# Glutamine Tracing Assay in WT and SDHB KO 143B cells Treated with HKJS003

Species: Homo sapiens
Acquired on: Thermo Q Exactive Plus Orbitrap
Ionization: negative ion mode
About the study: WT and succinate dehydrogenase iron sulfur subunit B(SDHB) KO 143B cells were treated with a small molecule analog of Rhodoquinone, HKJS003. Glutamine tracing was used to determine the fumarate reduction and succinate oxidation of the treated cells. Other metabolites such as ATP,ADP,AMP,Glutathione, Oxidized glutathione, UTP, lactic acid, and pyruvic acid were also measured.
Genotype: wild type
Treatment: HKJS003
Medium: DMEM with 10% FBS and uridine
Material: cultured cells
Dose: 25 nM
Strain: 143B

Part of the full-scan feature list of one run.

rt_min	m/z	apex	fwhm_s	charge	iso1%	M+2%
9.61	106.040	7.9e6	16	-	-	-
9.61	333.060	2.3e6	12	1	10	3
9.61	139.031	4.0e5	13	-	-	-
9.61	232.939	3.3e5	11	-	-	-
9.64	132.056	1.9e6	16	-	-	-
9.64	259.023	1.3e6	19	-	-	-
9.64	92.033	5.3e5	13	-	-	-
9.66	133.013	3.9e7	13	1	12	24
9.66	137.027	3.6e7	13	1	0	-
9.66	136.023	1.3e7	13	-	-	-
9.66	96.968	9.0e6	7	-	-	-
9.66	115.003	4.3e6	13	1	12	22
9.66	119.016	3.6e6	13	-	-	-
9.66	118.013	1.4e6	10	-	-	-
9.66	319.037	3.7e5	13	-	-	-
9.66	74.023	3.6e5	13	-	-	-
9.66	71.013	3.3e5	16	-	-	-
9.68	78.958	4.9e6	9	-	-	-
9.68	221.060	3.4e6	14	1	9	1
9.68	276.980	3.4e5	15	1	12	43
9.71	168.990	2.8e6	13	1	4	-
9.71	268.916	2.1e6	13	-	-	-
9.71	338.989	3.7e5	9	1	5	3
9.73	314.906	3.9e5	16	-	-	-
9.73	334.880	3.4e5	17	1	4	-
9.76	96.968	1.1e7	7	-	-	-
9.76	107.035	3.0e6	6	-	-	-
9.76	176.935	1.2e6	16	-	-	-
9.76	216.928	6.2e5	22	-	-	-
9.76	292.924	3.4e5	13	-	-	-
9.78	179.055	2.5e6	13	1	7	-
9.78	194.946	1.9e6	16	-	-	-
9.80	196.894	6.1e6	25	-	-	-
9.80	174.946	4.8e5	64	-	-	-
9.83	178.884	1.3e6	26	-	-	-
9.83	254.914	7.5e5	16	-	-	-
9.83	197.895	7.2e5	25	1	15	-
9.85	107.035	2.4e6	6	-	-	-
9.85	236.903	3.3e5	16	-	-	-
9.88	80.964	5.1e5	6	-	-	-
9.90	505.989	1.9e6	15	1	18	9
9.95	527.958	3.7e5	15	1	31	25
9.97	565.049	8.5e6	12	1	19	5
10.00	78.958	2.9e6	26	-	-	-
10.02	402.996	3.9e5	13	1	14	3
10.02	134.894	3.3e5	118	-	-	-
10.05	106.040	1.3e7	10	-	-	-
10.05	107.035	5.9e6	16	-	-	-
10.05	91.029	1.3e6	38	-	-	-
10.05	189.051	4.5e5	15	-	-	-
10.07	274.873	7.2e5	33	-	-	-
10.19	357.000	3.3e5	12	1	8	3
10.21	259.023	4.4e6	12	1	6	2
10.21	358.948	6.9e5	12	1	12	2
10.24	106.040	9.1e6	7	-	-	-
10.26	303.084	6.1e5	11	1	14	2
10.36	106.040	8.9e6	12	-	-	-
10.41	289.068	3.4e5	9	1	10	-
10.43	78.958	1.4e6	7	-	-	-
10.43	195.905	7.4e5	52	-	-	-
10.51	272.884	8.2e5	48	-	-	-
10.58	78.958	1.3e6	44	-	-	-
10.63	132.056	3.2e6	81	-	-	-
10.63	117.928	6.8e5	78	-	-	-
10.80	617.161	3.3e5	11	1	38	10
10.82	247.057	6.5e5	12	1	10	-
10.87	136.051	1.1e6	25	-	-	-
10.87	94.003	3.7e5	12	-	-	-
10.87	117.020	3.4e5	12	-	-	-
10.89	96.959	3.2e6	13	-	-	-
10.95	482.962	9.4e5	15	1	11	3
10.99	136.051	9.2e5	15	-	-	-
10.99	178.025	5.0e5	15	-	-	-
11.01	173.008	9.9e5	12	1	15	29
11.01	133.032	6.5e5	12	-	-	-
11.01	176.018	3.7e5	12	-	-	-
11.04	143.107	9.5e5	568	-	-	-
11.04	177.022	7.2e5	12	-	-	-
11.04	129.018	6.5e5	13	-	-	-
11.04	115.021	5.8e5	16	-	-	-
11.04	85.028	4.3e5	19	-	-	-
11.06	191.019	6.4e6	20	1	15	26
11.06	195.033	5.1e6	20	-	-	-
11.06	194.029	2.0e6	20	-	-	-
11.06	196.036	2.0e6	33	-	-	-
11.06	111.008	8.1e5	16	1	16	-
11.16	106.040	8.4e6	7	-	-	-
11.16	338.989	1.6e6	23	-	-	-
11.26	136.051	7.0e5	6	-	-	-
11.30	157.123	3.6e6	93	-	-	-
11.55	106.040	1.0e7	7	-	-	-
11.62	106.040	1.1e7	16	-	-	-
11.62	136.051	1.1e6	22	1	6	-
11.64	157.123	3.5e6	36	-	-	-
11.86	106.040	6.9e6	6	-	-	-
12.08	106.040	8.9e6	9	-	-	-
12.10	136.051	1.2e6	7	-	-	-
12.27	136.051	1.0e6	12	-	-	-
12.44	145.097	1.0e6	20	1	7	-
12.49	136.051	1.3e6	7	1	7	-
